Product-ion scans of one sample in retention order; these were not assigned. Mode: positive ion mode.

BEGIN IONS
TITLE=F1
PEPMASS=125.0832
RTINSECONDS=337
84.034 60
112.940 57
115.960 100
END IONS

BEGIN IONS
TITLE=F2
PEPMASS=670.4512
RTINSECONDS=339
82.023 7
121.013 8
157.099 8
189.054 7
273.185 7
291.145 6
293.209 6
306.190 6
337.317 7
356.098 6
357.261 7
374.790 7
447.291 7
505.320 7
619.664 6
662.629 11
667.456 18
667.790 41
668.126 20
668.451 13
668.763 7
670.453 100
END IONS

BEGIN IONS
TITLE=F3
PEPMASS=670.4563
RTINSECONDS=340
117.084 8
140.082 6
191.179 5
225.004 5
233.171 5
253.199 6
271.090 7
284.101 5
313.208 5
357.273 8
386.307 7
508.438 6
517.388 6
653.476 5
655.429 6
667.424 6
667.458 14
667.557 7
667.788 14
668.117 17
668.470 13
670.456 100
END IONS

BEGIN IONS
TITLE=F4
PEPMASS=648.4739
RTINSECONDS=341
99.076 21
108.082 10
115.070 18
117.088 34
133.088 9
137.103 28
175.129 39
176.121 11
186.200 11
204.156 14
233.172 17
244.170 10
277.228 11
321.244 11
337.104 100
338.109 13
368.347 10
425.309 14
445.331 13
632.859 12
644.479 10
645.721 11
END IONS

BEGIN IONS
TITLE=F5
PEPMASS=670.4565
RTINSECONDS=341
97.059 9
108.083 11
251.091 9
251.134 11
283.255 8
312.300 9
321.254 8
351.147 10
361.259 9
432.156 9
476.166 8
495.170 9
541.937 13
667.355 13
667.404 9
667.453 12
667.567 8
667.795 38
668.123 23
668.369 11
668.527 8
670.454 100
END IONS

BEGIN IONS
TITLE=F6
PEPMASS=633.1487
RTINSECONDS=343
108.076 2
161.144 2
224.064 5
225.049 5
227.034 3
261.113 2
287.007 2
288.980 2
298.076 2
299.053 3
320.263 2
356.070 3
357.065 4
371.100 6
372.102 6
373.100 11
374.106 2
431.088 2
447.129 2
448.112 2
539.507 2
633.151 100
END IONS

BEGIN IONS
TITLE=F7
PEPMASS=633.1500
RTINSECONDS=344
223.060 2
224.059 2
225.060 2
285.008 3
287.004 3
297.080 3
301.068 3
355.067 4
356.068 3
357.069 5
358.076 3
371.095 4
372.095 2
373.100 10
374.101 3
375.085 2
396.785 2
448.124 2
463.377 2
630.061 2
631.459 4
633.149 100
END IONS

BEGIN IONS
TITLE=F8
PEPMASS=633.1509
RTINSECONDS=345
107.966 3
223.039 3
225.062 4
281.047 4
299.057 5
320.243 3
355.069 7
357.064 7
361.018 5
371.098 9
372.110 5
373.103 16
374.103 7
375.091 4
397.198 4
446.121 4
467.351 4
513.417 4
629.341 4
629.431 3
631.468 7
633.152 100
END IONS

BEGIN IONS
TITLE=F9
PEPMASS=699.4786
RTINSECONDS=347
117.092 6
175.133 6
267.095 6
307.201 7
307.230 5
337.106 16
368.289 7
371.091 6
372.953 6
384.318 6
534.359 8
545.001 6
616.340 7
634.256 6
675.373 6
676.341 7
688.972 6
689.223 6
689.676 7
697.496 7
697.612 6
699.480 100
END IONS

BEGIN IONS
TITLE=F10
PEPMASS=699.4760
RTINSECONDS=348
117.086 9
134.088 6
147.074 12
176.135 7
186.124 13
230.022 7
236.178 6
256.159 9
304.218 7
306.271 10
331.223 7
333.207 6
357.297 9
372.120 7
399.204 9
428.144 7
618.436 8
635.379 7
680.644 7
697.504 12
697.558 7
699.477 100
END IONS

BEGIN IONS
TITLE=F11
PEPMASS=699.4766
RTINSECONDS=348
99.071 4
230.991 5
244.170 12
273.181 5
296.096 5
333.229 4
339.917 4
355.070 7
439.362 5
442.285 4
443.351 4
448.297 5
505.312 5
560.975 6
563.371 4
647.491 4
662.453 5
664.208 4
695.451 4
695.608 4
697.461 6
699.475 100
END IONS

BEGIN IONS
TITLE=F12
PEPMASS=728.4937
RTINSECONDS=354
117.087 8
176.791 9
186.127 8
262.181 7
293.702 8
302.703 8
337.072 8
337.106 100
338.119 29
398.285 7
543.395 7
563.372 11
658.665 9
685.427 7
691.214 8
699.680 8
719.516 11
724.985 14
725.518 12
726.029 17
726.573 11
728.491 65
END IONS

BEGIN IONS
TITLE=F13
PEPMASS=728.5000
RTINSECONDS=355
83.080 4
137.103 4
186.124 5
193.769 5
196.134 5
199.147 4
204.147 5
233.174 4
298.881 5
337.099 14
368.058 5
447.308 6
485.831 6
496.332 6
621.420 8
644.213 5
685.430 7
685.486 5
717.506 6
724.959 7
726.024 4
728.497 100
END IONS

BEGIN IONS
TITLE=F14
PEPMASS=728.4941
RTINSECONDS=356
108.080 3
117.087 9
175.132 7
193.077 3
243.148 4
254.180 4
262.199 3
273.185 5
290.888 4
290.950 4
328.101 3
337.100 4
338.105 7
365.188 3
440.332 4
505.333 4
514.853 3
589.207 4
621.435 4
725.138 4
726.570 4
728.498 100
END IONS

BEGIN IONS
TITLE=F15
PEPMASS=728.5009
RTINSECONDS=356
108.079 11
123.081 8
157.114 6
199.097 5
235.159 9
315.949 7
330.667 7
371.244 5
389.198 6
389.251 5
414.297 7
425.729 7
428.258 5
430.228 7
447.290 6
609.439 5
634.895 5
641.532 6
645.386 7
725.496 9
726.464 6
728.499 100
END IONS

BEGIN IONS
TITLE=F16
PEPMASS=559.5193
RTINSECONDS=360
135.072 7
171.117 4
187.144 6
237.112 5
243.893 4
300.205 4
317.009 7
330.841 5
365.130 7
381.118 5
387.241 4
392.086 5
422.320 5
429.331 4
431.392 5
433.362 4
442.902 5
458.531 4
472.058 5
510.705 4
546.358 7
559.522 100
END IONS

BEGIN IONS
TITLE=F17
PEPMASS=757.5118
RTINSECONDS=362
81.018 8
117.090 8
137.104 7
181.102 8
223.063 7
233.139 8
244.161 8
259.116 7
337.110 9
365.146 9
413.199 7
429.186 6
429.715 7
443.183 7
447.303 9
548.930 7
679.464 8
724.079 7
731.455 6
755.027 9
755.571 7
757.518 100
END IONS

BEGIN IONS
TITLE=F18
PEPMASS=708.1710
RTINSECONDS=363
117.090 3
223.058 4
225.057 8
226.040 4
297.094 4
299.069 8
355.070 9
356.076 5
357.066 5
358.068 4
360.048 5
361.030 7
365.132 5
373.097 10
374.099 7
396.334 4
423.247 4
431.094 8
432.084 4
447.118 4
705.548 5
708.169 100
END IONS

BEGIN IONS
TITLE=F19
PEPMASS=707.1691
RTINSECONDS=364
223.065 3
225.041 4
286.999 2
299.060 3
300.065 2
343.018 3
356.045 3
356.068 4
357.072 6
361.034 3
365.133 3
371.101 11
372.112 4
373.097 10
374.089 2
431.084 7
445.114 2
446.117 3
447.117 9
448.128 2
705.532 3
707.169 100
END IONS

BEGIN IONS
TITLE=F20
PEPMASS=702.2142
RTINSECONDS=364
223.063 43
225.043 13
281.054 12
285.003 11
297.083 30
299.063 34
300.062 13
301.051 13
355.068 65
356.074 29
357.067 20
359.026 27
371.102 100
372.100 28
373.101 15
374.090 11
429.086 38
430.091 25
431.084 16
445.119 43
446.115 12
503.112 10
END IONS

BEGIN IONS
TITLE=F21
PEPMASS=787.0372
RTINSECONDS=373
117.088 8
200.126 5
215.154 5
279.243 8
285.127 6
337.921 5
357.293 5
365.078 7
365.135 8
368.916 5
451.355 5
505.327 5
563.382 6
646.662 6
664.061 6
679.448 6
783.537 7
784.059 15
784.567 7
785.054 8
785.536 27
787.039 100
END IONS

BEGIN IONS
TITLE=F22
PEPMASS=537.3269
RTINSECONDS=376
156.046 10
282.276 55
283.283 14
299.306 63
307.778 16
309.104 18
365.170 24
366.184 10
381.796 16
408.790 14
421.218 13
426.795 20
456.517 10
471.796 38
477.301 23
478.298 12
489.806 100
490.808 20
507.817 23
535.267 19
535.456 10
537.332 24
END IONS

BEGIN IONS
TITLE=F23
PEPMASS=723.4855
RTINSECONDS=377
79.049 8
118.090 7
191.042 8
233.094 7
262.194 9
283.228 8
330.152 10
377.044 9
384.135 7
411.350 7
439.202 11
495.276 14
551.327 20
552.341 13
607.391 31
643.400 7
663.449 100
664.455 38
666.457 7
685.432 33
685.516 8
686.430 16
END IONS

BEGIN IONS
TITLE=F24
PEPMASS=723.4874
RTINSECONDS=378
175.134 8
191.900 5
291.719 5
307.195 5
365.142 5
383.145 13
439.202 24
440.192 6
495.272 17
551.329 48
552.328 8
553.342 6
607.393 46
608.397 21
609.391 5
661.503 5
663.454 100
664.450 32
664.562 6
665.468 13
685.430 46
686.434 18
END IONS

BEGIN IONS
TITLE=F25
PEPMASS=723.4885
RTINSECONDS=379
439.207 7
495.264 24
496.270 7
551.284 3
551.329 29
552.338 9
607.394 32
608.391 11
609.402 4
663.453 100
664.457 36
665.463 10
666.467 4
685.435 30
686.440 11
END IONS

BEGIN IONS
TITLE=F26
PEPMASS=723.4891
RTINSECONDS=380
383.144 4
439.205 14
495.270 18
496.271 6
551.329 24
552.326 13
553.335 5
607.392 50
608.396 19
609.400 6
663.454 100
664.455 48
665.453 8
666.461 4
685.438 35
686.438 11
END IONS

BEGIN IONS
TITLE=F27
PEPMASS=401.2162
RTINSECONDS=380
133.978 17
203.997 7
227.109 7
287.948 7
306.977 8
327.206 8
347.995 9
348.990 11
352.682 100
353.178 12
353.681 11
357.995 12
359.007 7
359.242 8
368.010 8
369.850 8
378.003 17
379.004 10
387.009 17
390.193 10
391.706 7
399.309 8
END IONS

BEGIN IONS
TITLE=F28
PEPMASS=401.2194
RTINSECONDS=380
133.972 24
147.117 10
149.984 11
154.010 12
163.074 11
317.988 20
348.000 11
352.682 100
353.173 22
353.680 32
354.193 11
354.674 16
357.995 20
359.010 9
361.195 21
368.002 14
378.004 19
387.009 27
389.700 10
391.206 11
399.306 44
399.343 11
END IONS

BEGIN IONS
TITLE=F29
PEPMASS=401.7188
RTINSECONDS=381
147.114 7
163.076 10
233.076 6
262.052 9
340.991 6
352.677 100
353.177 47
353.688 21
353.755 6
361.700 7
363.152 6
367.007 7
367.992 9
369.004 8
377.005 8
378.003 23
378.710 6
388.205 6
390.211 6
391.211 7
399.272 7
399.311 27
END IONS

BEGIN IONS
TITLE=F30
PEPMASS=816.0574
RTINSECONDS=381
152.078 6
153.102 5
157.084 6
175.129 9
197.126 5
215.152 5
358.279 6
389.256 6
425.229 6
425.312 6
437.794 6
447.288 6
467.310 5
563.391 7
583.416 6
612.915 6
613.411 7
638.330 5
813.061 10
813.107 8
813.613 6
816.064 100
END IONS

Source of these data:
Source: Homo sapiens
MS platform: maXis
Sample: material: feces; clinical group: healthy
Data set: DrugMetabolism
MassIVE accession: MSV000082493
